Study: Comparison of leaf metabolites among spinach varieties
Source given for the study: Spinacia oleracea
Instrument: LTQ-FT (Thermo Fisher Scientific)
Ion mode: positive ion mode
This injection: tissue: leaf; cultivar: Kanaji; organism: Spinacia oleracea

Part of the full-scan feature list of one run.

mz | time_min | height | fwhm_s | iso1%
236.184 | 0.21 | 4.6e4 | 14 | -
235.182 | 0.35 | 2.0e4 | 9 | -
405.460 | 0.35 | 7.1e3 | 35 | -
117.590 | 0.35 | 6.1e3 | 28 | -
376.031 | 0.38 | 4.1e4 | 87 | -
376.023 | 0.38 | 7.0e3 | 17 | -
1253.535 | 0.38 | 5.2e3 | 18 | -
469.354 | 0.38 | 4.1e3 | 16 | -
379.047 | 0.38 | 2.5e3 | 14 | -
188.019 | 0.42 | 1.6e4 | 18 | -
304.637 | 0.42 | 1.1e4 | 28 | -
553.583 | 0.42 | 3.5e3 | 33 | -
810.823 | 0.42 | 3.3e3 | 19 | -
1125.688 | 0.45 | 6.6e3 | 10 | -
1361.764 | 0.53 | 6.2e3 | 25 | -
1101.641 | 0.56 | 4.8e3 | 21 | -
539.624 | 0.62 | 1.1e4 | 49 | -
359.750 | 0.65 | 8.5e3 | 28 | -
269.812 | 0.65 | 8.0e3 | 16 | -
819.417 | 0.65 | 7.9e3 | 32 | -
1185.652 | 0.73 | 5.6e3 | 16 | -
308.001 | 0.76 | 3.7e4 | 24 | -
309.998 | 0.76 | 3.0e4 | 10 | -
610.268 | 0.76 | 1.6e4 | 60 | -
188.020 | 0.79 | 1.6e4 | 16 | -
609.243 | 0.79 | 1.1e4 | 18 | -
376.023 | 0.79 | 9.6e3 | 28 | -
812.924 | 0.82 | 5.2e3 | 14 | -
609.311 | 0.86 | 8.0e3 | 41 | -
548.269 | 0.86 | 7.3e3 | 32 | -
117.590 | 0.86 | 7.1e3 | 8 | -
579.272 | 0.86 | 5.4e3 | 21 | -
359.744 | 0.86 | 4.7e3 | 9 | -
382.039 | 0.86 | 3.5e3 | 14 | -
377.032 | 0.89 | 4.8e3 | 42 | -
311.001 | 0.92 | 5.4e3 | 19 | -
1219.567 | 0.92 | 4.8e3 | 14 | -
754.072 | 0.92 | 4.5e3 | 10 | -
810.322 | 0.92 | 3.6e3 | 10 | -
810.936 | 0.97 | 3.1e4 | 24 | -
189.018 | 0.97 | 1.6e4 | 30 | -
540.625 | 0.97 | 1.2e4 | 18 | -
117.591 | 0.97 | 6.6e3 | 26 | -
305.143 | 0.97 | 5.7e3 | 55 | -
810.472 | 0.97 | 5.5e3 | 16 | -
394.327 | 1.03 | 5.9e3 | 18 | -
551.352 | 1.06 | 6.8e3 | 33 | -
987.315 | 1.06 | 3.8e3 | 11 | -
562.337 | 1.09 | 1.2e4 | 105 | -
379.032 | 1.09 | 3.6e3 | 55 | -
541.282 | 1.12 | 2.5e4 | 38 | -
608.268 | 1.15 | 4.3e3 | 56 | -
547.935 | 1.20 | 9.1e3 | 64 | -
1361.768 | 1.20 | 6.7e3 | 42 | -
376.042 | 1.23 | 3.4e4 | 10 | -
1080.888 | 1.23 | 8.5e3 | 93 | -
540.599 | 1.23 | 7.5e3 | 53 | -
1253.535 | 1.23 | 6.7e3 | 14 | -
117.590 | 1.23 | 5.8e3 | 22 | -
381.036 | 1.26 | 3.3e4 | 56 | -
810.935 | 1.26 | 2.6e4 | 21 | 15
188.019 | 1.26 | 1.7e4 | 48 | -
415.449 | 1.26 | 7.6e3 | 23 | -
380.042 | 1.26 | 7.2e3 | 33 | -
541.616 | 1.26 | 6.9e3 | 19 | -
309.004 | 1.26 | 5.9e3 | 10 | -
611.270 | 1.26 | 4.0e3 | 14 | -
562.838 | 1.29 | 1.0e4 | 32 | -
539.624 | 1.29 | 1.0e4 | 26 | -
394.338 | 1.29 | 8.3e3 | 30 | -
269.814 | 1.29 | 5.9e3 | 25 | -
641.272 | 1.29 | 5.2e3 | 9 | -
405.215 | 1.29 | 4.3e3 | 21 | -
304.637 | 1.36 | 9.8e3 | 30 | -
394.331 | 1.39 | 6.5e3 | 16 | -
611.299 | 1.39 | 3.8e3 | 21 | -
269.811 | 1.43 | 1.0e4 | 21 | -
812.383 | 1.43 | 3.2e3 | 35 | -
811.350 | 1.47 | 5.2e3 | 35 | -
1125.689 | 1.50 | 7.1e3 | 9 | -
579.271 | 1.56 | 5.6e3 | 60 | -
810.325 | 1.56 | 3.3e3 | 21 | -
304.636 | 1.59 | 1.1e4 | 24 | -
547.935 | 1.59 | 8.1e3 | 19 | -
382.039 | 1.59 | 3.4e3 | 10 | -
609.229 | 1.59 | 2.9e3 | 30 | -
309.998 | 1.62 | 3.4e4 | 58 | 22
188.020 | 1.62 | 1.6e4 | 14 | -
610.268 | 1.62 | 1.6e4 | 22 | -
810.348 | 1.62 | 1.5e4 | 23 | -
117.590 | 1.62 | 6.2e3 | 18 | -
554.265 | 1.62 | 5.9e3 | 12 | -
235.179 | 1.67 | 3.8e4 | 19 | -
625.276 | 1.67 | 6.7e3 | 80 | -
405.216 | 1.67 | 3.5e3 | 34 | -
541.289 | 1.67 | 2.9e3 | 18 | -
540.955 | 1.70 | 7.1e3 | 12 | -
830.391 | 1.73 | 5.9e3 | 19 | -
236.177 | 1.76 | 3.7e3 | 20 | -
359.747 | 1.79 | 8.7e3 | 48 | -
377.046 | 1.79 | 7.2e3 | 35 | -
236.179 | 1.83 | 5.1e3 | 50 | -
117.590 | 1.86 | 6.1e3 | 30 | -
811.453 | 1.86 | 5.1e3 | 135 | -
415.198 | 1.90 | 1.3e4 | 16 | -
376.023 | 1.90 | 9.0e3 | 20 | -
377.034 | 1.97 | 6.0e3 | 83 | -
540.934 | 1.97 | 5.5e3 | 37 | -
571.329 | 2.03 | 1.2e4 | 153 | -
830.396 | 2.06 | 6.0e3 | 18 | -
562.838 | 2.09 | 8.0e3 | 38 | -
810.312 | 2.09 | 2.8e3 | 14 | -
378.027 | 2.14 | 3.7e4 | 125 | -
810.936 | 2.14 | 2.9e4 | 18 | -
382.029 | 2.14 | 2.4e4 | 273 | -
189.018 | 2.14 | 1.7e4 | 14 | -
548.270 | 2.14 | 1.2e4 | 38 | -
415.198 | 2.14 | 1.1e4 | 14 | -
304.637 | 2.14 | 1.1e4 | 25 | -
609.242 | 2.14 | 9.7e3 | 40 | -
305.143 | 2.14 | 6.5e3 | 14 | -
189.020 | 2.14 | 6.4e3 | 23 | -
811.350 | 2.14 | 5.2e3 | 30 | -
810.469 | 2.14 | 4.8e3 | 14 | 75
379.046 | 2.14 | 2.7e3 | 18 | -
308.001 | 2.17 | 4.7e4 | 93 | -
188.019 | 2.17 | 1.9e4 | 28 | -
811.402 | 2.23 | 2.9e4 | 12 | -
547.935 | 2.23 | 1.3e4 | 14 | -
539.607 | 2.23 | 9.7e3 | 14 | -
539.625 | 2.29 | 8.7e3 | 44 | -
812.921 | 2.29 | 6.8e3 | 24 | -
405.460 | 2.32 | 1.0e4 | 62 | -
541.616 | 2.32 | 9.1e3 | 60 | -
377.036 | 2.32 | 7.9e3 | 44 | -
641.271 | 2.32 | 7.9e3 | 35 | -
394.327 | 2.32 | 6.6e3 | 14 | -
541.269 | 2.37 | 3.0e3 | 21 | -
307.996 | 2.37 | 2.9e3 | 18 | -
405.210 | 2.41 | 1.3e4 | 171 | -
1125.686 | 2.41 | 6.6e3 | 76 | -
608.268 | 2.41 | 5.5e3 | 43 | -
309.998 | 2.47 | 2.6e4 | 10 | -
189.019 | 2.47 | 1.2e4 | 12 | -
304.637 | 2.50 | 9.6e3 | 14 | -
1139.657 | 2.50 | 6.3e3 | 35 | -
117.590 | 2.50 | 5.1e3 | 18 | -
188.021 | 2.50 | 4.3e3 | 19 | -
611.271 | 2.53 | 3.7e3 | 46 | -
310.002 | 2.53 | 2.9e3 | 10 | -
1360.763 | 2.56 | 6.6e3 | 8 | -
819.416 | 2.56 | 5.7e3 | 16 | -
235.182 | 2.61 | 2.7e4 | 10 | -
553.931 | 2.61 | 1.6e4 | 69 | -
844.459 | 2.61 | 5.1e3 | 36 | -
553.583 | 2.64 | 3.7e3 | 24 | -
562.271 | 2.68 | 4.8e3 | 14 | -
613.213 | 2.71 | 4.2e3 | 21 | -
309.998 | 2.74 | 3.1e4 | 24 | -
304.637 | 2.74 | 8.5e3 | 14 | -
1081.221 | 2.74 | 8.0e3 | 34 | -
376.023 | 2.74 | 7.9e3 | 22 | -
548.268 | 2.74 | 6.2e3 | 30 | -
308.001 | 2.77 | 3.6e4 | 22 | -
189.018 | 2.77 | 1.2e4 | 12 | -
305.143 | 2.77 | 4.9e3 | 30 | -
579.270 | 2.91 | 7.2e3 | 19 | -
570.312 | 2.91 | 4.7e3 | 22 | -
625.276 | 2.94 | 6.1e3 | 54 | -
117.590 | 2.94 | 5.5e3 | 30 | -
539.609 | 2.97 | 7.2e3 | 26 | -
1115.556 | 3.00 | 1.3e4 | 118 | -
1361.265 | 3.00 | 1.0e4 | 44 | -
751.070 | 3.00 | 9.1e3 | 110 | -
304.637 | 3.00 | 9.0e3 | 14 | -
562.838 | 3.00 | 8.9e3 | 62 | -
540.934 | 3.00 | 6.8e3 | 19 | -
379.032 | 3.00 | 4.2e3 | 51 | -
188.019 | 3.03 | 1.6e4 | 51 | -
189.018 | 3.03 | 1.1e4 | 32 | -
376.023 | 3.03 | 7.3e3 | 17 | -
405.455 | 3.03 | 4.2e3 | 12 | -
541.282 | 3.08 | 2.7e4 | 114 | -
1116.057 | 3.08 | 6.5e3 | 32 | -
269.814 | 3.11 | 6.6e3 | 11 | -
547.935 | 3.14 | 1.0e4 | 45 | -
1101.732 | 3.14 | 3.4e3 | 22 | -
236.180 | 3.17 | 5.1e3 | 36 | -
308.001 | 3.20 | 4.0e4 | 18 | -
189.018 | 3.20 | 1.8e4 | 42 | -
810.449 | 3.20 | 1.6e4 | 20 | 40
415.449 | 3.20 | 1.2e4 | 14 | -
376.023 | 3.20 | 1.1e4 | 16 | -
378.020 | 3.20 | 7.0e3 | 12 | -
810.313 | 3.20 | 4.7e3 | 10 | 62
810.469 | 3.20 | 4.0e3 | 10 | -
540.629 | 3.20 | 3.3e3 | 12 | -
378.027 | 3.23 | 3.6e4 | 106 | -
309.998 | 3.23 | 3.3e4 | 62 | 23
810.348 | 3.23 | 1.5e4 | 20 | 32
